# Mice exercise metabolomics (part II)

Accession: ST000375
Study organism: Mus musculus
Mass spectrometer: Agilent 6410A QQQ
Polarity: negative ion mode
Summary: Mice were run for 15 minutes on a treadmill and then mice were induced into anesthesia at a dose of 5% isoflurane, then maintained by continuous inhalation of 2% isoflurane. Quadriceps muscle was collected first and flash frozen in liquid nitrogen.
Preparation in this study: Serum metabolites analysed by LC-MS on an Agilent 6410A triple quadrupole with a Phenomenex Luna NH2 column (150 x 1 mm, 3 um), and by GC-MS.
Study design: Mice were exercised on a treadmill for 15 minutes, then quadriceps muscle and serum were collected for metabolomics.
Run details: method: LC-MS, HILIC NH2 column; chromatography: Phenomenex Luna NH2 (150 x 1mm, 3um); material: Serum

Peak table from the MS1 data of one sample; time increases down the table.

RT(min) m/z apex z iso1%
8.37 243.129 1.3e3 - -
8.37 521.271 1.3e3 - -
8.39 333.165 2.1e3 - -
8.39 419.211 1.5e3 - -
8.39 337.203 1.4e3 - -
8.39 297.140 1.4e3 - -
8.39 341.118 1.3e3 - -
8.41 211.075 1.5e3 - -
8.41 213.186 1.5e3 - -
8.41 136.996 1.4e3 - -
8.41 315.160 1.3e3 - -
8.42 307.200 2.1e3 - -
8.42 224.924 1.7e3 - -
8.44 269.252 2.4e3 - -
8.44 158.134 1.4e3 - -
8.44 318.160 1.3e3 - -
8.44 343.177 1.3e3 - -
8.44 279.238 1.2e3 - -
8.46 141.024 1.8e3 - -
8.47 405.213 1.5e3 - -
8.47 409.214 1.4e3 - -
8.49 403.207 1.7e3 - -
8.49 199.104 1.3e3 - -
8.49 433.256 1.3e3 - -
8.49 475.266 1.2e3 - -
8.51 210.935 1.2e3 - -
8.54 258.931 1.8e3 - -
8.54 421.224 1.6e3 - -
8.54 523.282 1.2e3 - -
8.56 251.139 1.6e3 - -
8.56 245.110 1.3e3 - -
8.56 493.255 1.3e3 - -
8.57 269.250 1.9e3 - -
8.57 407.204 1.7e3 - -
8.57 173.087 1.7e3 - -
8.61 213.191 1.3e3 - -
8.61 143.077 1.2e3 - -
8.64 215.100 2.4e3 - -
8.64 345.167 2.0e3 - -
8.64 387.204 1.5e3 - -
8.64 505.278 1.2e3 - -
8.66 133.005 1.6e3 - -
8.66 343.181 1.3e3 - -
8.66 465.256 1.2e3 - -
8.66 231.092 1.2e3 - -
8.67 271.105 2.3e3 - -
8.67 409.209 1.9e3 - -
8.67 375.192 1.8e3 - -
8.67 373.190 1.7e3 - -
8.67 152.994 1.2e3 - -
8.69 389.199 1.9e3 - -
8.69 477.263 1.3e3 - -
8.71 325.186 1.4e3 - -
8.71 432.263 1.3e3 - -
8.71 291.124 1.2e3 - -
8.72 307.201 2.0e3 - -
8.72 225.092 1.6e3 - -
8.72 351.220 1.5e3 - -
8.72 539.283 1.2e3 - -
8.74 307.198 1.8e3 - -
8.74 277.139 1.6e3 - -
8.74 211.073 1.4e3 - -
8.74 334.153 1.4e3 - -
8.74 475.273 1.4e3 - -
8.74 339.193 1.4e3 - -
8.74 474.848 1.2e3 - -
8.74 279.165 1.2e3 - -
8.76 361.189 1.8e3 - -
8.76 185.091 1.6e3 - -
8.76 419.217 1.5e3 - -
8.76 357.191 1.3e3 - -
8.77 273.135 2.0e3 - -
8.77 165.029 1.8e3 - -
8.77 255.033 1.5e3 - -
8.77 168.972 1.4e3 - -
8.77 379.208 1.3e3 - -
8.77 435.232 1.3e3 - -
8.79 197.004 1.8e3 - -
8.81 403.212 1.8e3 - -
8.81 396.872 1.7e3 - -
8.81 391.212 1.6e3 - -
8.81 505.270 1.5e3 - -
8.81 469.248 1.3e3 - -
8.81 210.934 1.3e3 - -
8.82 241.118 2.1e3 - -
8.82 213.193 1.4e3 - -
8.82 433.254 1.3e3 - -
8.82 463.253 1.3e3 - -
8.84 361.194 2.0e3 - -
8.84 286.110 1.5e3 - -
8.84 387.204 1.3e3 - -
8.84 357.186 1.2e3 - -
8.86 417.221 1.4e3 - -
8.86 465.257 1.3e3 - -
8.86 493.267 1.2e3 - -
8.87 421.218 1.9e3 - -
8.87 209.079 1.9e3 - -
8.87 405.216 1.8e3 - -
8.87 143.079 1.5e3 - -
8.87 112.991 1.3e3 - -
